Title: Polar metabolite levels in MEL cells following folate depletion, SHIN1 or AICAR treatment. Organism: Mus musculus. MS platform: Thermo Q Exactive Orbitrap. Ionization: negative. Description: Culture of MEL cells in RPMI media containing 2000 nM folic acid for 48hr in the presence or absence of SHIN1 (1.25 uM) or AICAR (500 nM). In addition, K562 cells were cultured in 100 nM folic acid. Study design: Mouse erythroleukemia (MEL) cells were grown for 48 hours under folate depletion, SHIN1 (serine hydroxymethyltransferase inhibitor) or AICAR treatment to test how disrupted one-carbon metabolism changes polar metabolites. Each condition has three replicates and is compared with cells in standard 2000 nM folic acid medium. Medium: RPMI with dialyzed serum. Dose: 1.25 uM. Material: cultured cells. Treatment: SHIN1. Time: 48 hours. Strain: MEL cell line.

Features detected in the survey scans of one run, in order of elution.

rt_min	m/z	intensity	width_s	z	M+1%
1.85	571.165	5.8e4	13	-	-
1.85	248.079	5.7e4	13	-	-
1.85	269.131	5.6e4	9	-	-
1.88	646.616	4.8e5	29	1	40
1.88	303.144	3.8e5	10	1	20
1.88	223.028	3.0e5	13	-	-
1.88	804.579	2.0e5	35	1	45
1.88	240.058	1.5e5	12	-	-
1.88	621.306	1.5e5	17	1	46
1.88	714.510	1.2e5	38	-	-
1.88	299.259	1.2e5	14	-	-
1.88	742.541	1.1e5	51	-	-
1.88	832.610	1.1e5	69	-	-
1.88	767.537	1.0e5	42	-	-
1.88	482.175	9.3e4	10	-	-
1.88	830.594	9.3e4	39	-	-
1.88	632.600	8.9e4	25	1	62
1.88	623.322	6.3e4	14	-	-
1.88	725.536	6.1e4	35	-	-
1.88	437.239	5.5e4	17	-	-
1.90	205.159	6.0e5	14	1	17
1.90	309.025	4.5e5	7	1	15
1.90	168.989	2.6e5	7	-	-
1.90	277.144	2.4e5	12	1	20
1.90	643.290	1.1e5	14	-	-
1.90	297.145	9.8e4	10	-	-
1.90	807.561	9.4e4	30	-	-
1.90	241.056	9.0e4	16	-	-
1.90	212.979	8.3e4	7	-	-
1.90	185.082	6.1e4	9	-	-
1.93	199.170	3.8e5	12	1	15
1.93	219.175	2.3e5	16	1	19
1.93	299.201	1.2e5	10	-	-
1.93	221.154	1.1e5	43	-	-
1.93	271.227	9.3e4	14	-	-
1.93	645.306	8.6e4	19	1	47
1.93	213.186	6.9e4	7	-	-
1.93	221.131	6.3e4	6	-	-
1.93	236.105	6.1e4	36	-	-
1.95	597.304	6.1e5	17	1	32
1.95	269.139	3.0e5	9	-	-
1.95	193.090	1.9e5	7	-	-
1.95	619.290	1.9e5	16	1	32
1.95	779.567	1.0e5	35	-	-
1.95	464.314	9.5e4	17	-	-
1.95	595.289	8.2e4	16	-	-
1.95	211.134	7.0e4	12	-	-
1.95	447.095	6.5e4	7	-	-
1.95	517.083	6.0e4	10	-	-
1.95	833.613	6.0e4	72	-	-
1.95	462.298	5.7e4	16	-	-
1.95	743.544	5.6e4	30	-	-
1.95	463.089	5.6e4	9	-	-
1.97	599.320	6.6e5	19	1	34
1.97	282.207	4.5e5	10	1	19
1.97	584.357	3.8e5	19	1	25
1.97	478.293	2.4e5	17	1	28
1.97	407.083	1.6e5	13	-	-
1.97	421.164	1.2e5	14	-	-
1.97	268.046	1.1e5	23	-	-
1.97	480.310	8.2e4	16	-	-
1.97	524.298	7.2e4	14	-	-
1.97	628.327	6.8e4	13	-	-
1.97	437.267	6.2e4	17	-	-
1.97	604.326	6.1e4	14	-	-
1.97	385.167	5.5e4	10	-	-
2.00	582.341	6.1e5	17	1	34
2.00	242.030	3.1e5	9	-	-
2.00	571.289	2.2e5	16	1	26
2.00	226.181	2.1e5	20	-	-
2.00	253.144	1.8e5	9	-	-
2.00	435.095	1.6e5	14	-	-
2.00	435.251	1.6e5	17	-	-
2.00	496.267	1.3e5	17	-	-
2.00	282.025	1.1e5	10	-	-
2.00	494.253	8.9e4	22	-	-
2.00	569.273	7.8e4	13	-	-
2.00	568.362	7.7e4	17	-	-
2.00	327.181	7.0e4	51	-	-
2.00	215.165	6.8e4	7	-	-
2.00	522.283	6.4e4	17	-	-
2.02	185.154	7.5e5	10	1	11
2.02	409.236	2.4e5	17	1	22
2.02	155.107	2.2e5	10	-	-
2.02	273.025	1.9e5	13	-	-
2.02	554.310	1.8e5	16	-	-
2.02	452.278	1.8e5	14	-	-
2.02	436.283	1.4e5	16	-	-
2.02	268.191	1.2e5	10	-	-
2.02	331.030	1.1e5	12	-	-
2.02	209.094	1.1e5	7	-	-
2.02	467.277	9.0e4	17	-	-
2.02	580.326	7.4e4	14	-	-
2.02	407.220	6.1e4	13	-	-
2.02	209.154	6.0e4	9	-	-
2.05	166.040	5.0e5	7	-	-
2.05	498.289	4.9e5	12	1	29
2.05	254.030	4.2e5	9	-	-
2.05	149.009	3.5e5	7	-	-
2.05	433.079	2.2e5	10	-	-
2.05	460.166	1.7e5	12	-	-
2.05	154.947	1.4e5	20	-	-
2.05	197.049	1.1e5	6	-	-
2.05	482.755	1.1e5	26	-	-
2.05	335.140	1.1e5	10	-	-
2.05	296.041	8.8e4	16	-	-
2.05	270.207	8.2e4	9	-	-
2.05	377.073	8.2e4	10	-	-
2.05	149.097	6.1e4	9	-	-
2.07	192.049	9.2e5	7	1	11
2.07	243.014	7.9e5	7	1	10
2.07	806.594	3.3e5	74	1	45
2.07	316.031	2.3e5	7	-	-
2.07	289.101	2.2e5	7	-	-
2.07	255.014	2.1e5	9	-	-
2.07	232.924	2.1e5	19	-	-
2.07	542.345	1.9e5	17	1	28
2.07	176.071	1.7e5	10	-	-
2.07	200.056	1.3e5	10	-	-
2.07	201.113	1.0e5	9	-	-
2.07	228.196	9.5e4	9	-	-
2.07	395.257	7.7e4	16	-	-
2.07	416.146	6.1e4	6	-	-
2.07	411.068	5.5e4	9	-	-
2.09	209.056	8.9e5	7	-	-
2.09	144.111	3.5e5	13	-	-
2.09	273.061	2.2e5	9	-	-
2.09	281.041	1.7e5	9	-	-
2.09	313.056	1.3e5	10	-	-
2.09	283.057	1.3e5	9	-	-
2.09	709.612	1.3e5	26	1	56
2.09	397.236	1.2e5	14	-	-
2.09	221.082	7.6e4	13	-	-
2.09	726.546	7.5e4	72	-	-
2.09	673.483	7.4e4	66	-	-
2.09	177.092	6.7e4	7	-	-
2.09	441.263	6.2e4	14	-	-
2.09	555.314	5.7e4	10	-	-
2.12	285.025	7.7e5	10	1	12
2.12	210.040	4.8e5	16	-	-
2.12	174.040	3.2e5	9	-	-
2.12	114.019	3.0e5	7	-	-
2.12	211.024	2.8e5	9	-	-
2.12	125.012	2.6e5	9	-	-
2.12	528.293	1.6e5	16	1	26
2.12	230.066	1.2e5	12	-	-
2.12	434.095	9.2e4	12	-	-
2.12	391.052	8.8e4	9	-	-
2.12	402.068	8.4e4	9	-	-
2.12	98.996	8.1e4	6	-	-
2.12	780.578	5.8e4	79	-	-
2.14	319.118	5.7e5	9	1	20
2.14	270.061	4.3e5	13	1	11
2.14	283.191	3.2e5	13	1	25
2.14	240.160	3.2e5	10	-	-
2.14	370.108	2.9e5	9	-	-
2.14	238.035	2.9e5	10	-	-
2.14	700.531	1.5e5	78	1	44
2.14	353.210	1.5e5	14	-	-
2.14	470.254	1.1e5	27	2	37
2.14	169.123	8.5e4	13	-	-
2.14	343.089	7.6e4	6	-	-
2.14	373.041	6.7e4	12	-	-
2.17	72.993	8.8e5	7	-	-
2.17	133.014	6.2e5	7	-	-
2.17	227.019	3.8e5	10	-	-
2.17	465.105	2.8e5	10	1	19
2.17	423.095	2.4e5	12	-	-
2.17	229.134	2.3e5	9	-	-
2.17	314.015	1.7e5	10	-	-
2.17	141.092	1.2e5	12	-	-
2.17	305.051	1.1e5	17	-	-
2.17	276.072	1.0e5	12	-	-
2.17	151.113	9.8e4	6	-	-
2.17	157.050	9.1e4	10	-	-
2.17	464.109	7.4e4	6	-	-
2.17	257.103	7.1e4	7	-	-
2.17	495.261	6.3e4	19	-	-
2.19	515.084	5.6e5	9	1	23
2.19	203.019	5.0e5	13	-	-
2.19	448.306	4.9e5	12	1	29
2.19	265.157	4.5e5	10	-	-
2.19	113.061	3.5e5	7	-	-
2.19	198.040	3.2e5	36	-	-
2.19	166.014	2.2e5	12	-	-
2.19	309.183	2.2e5	12	-	-
2.19	131.035	2.0e5	9	-	-
2.19	593.062	1.8e5	9	-	-
2.19	514.088	1.4e5	9	-	-
2.19	347.062	1.1e5	13	-	-
2.19	481.246	1.1e5	30	2	84
2.19	209.009	9.9e4	10	-	-
2.19	400.088	7.1e4	7	-	-
2.19	235.121	6.7e4	52	-	-
2.19	185.118	6.6e4	14	-	-
2.22	264.998	6.9e5	9	1	12
2.22	187.007	4.5e5	7	-	-
2.22	481.100	2.2e5	9	-	-
2.22	195.030	2.1e5	7	-	-
2.22	275.040	2.1e5	9	-	-
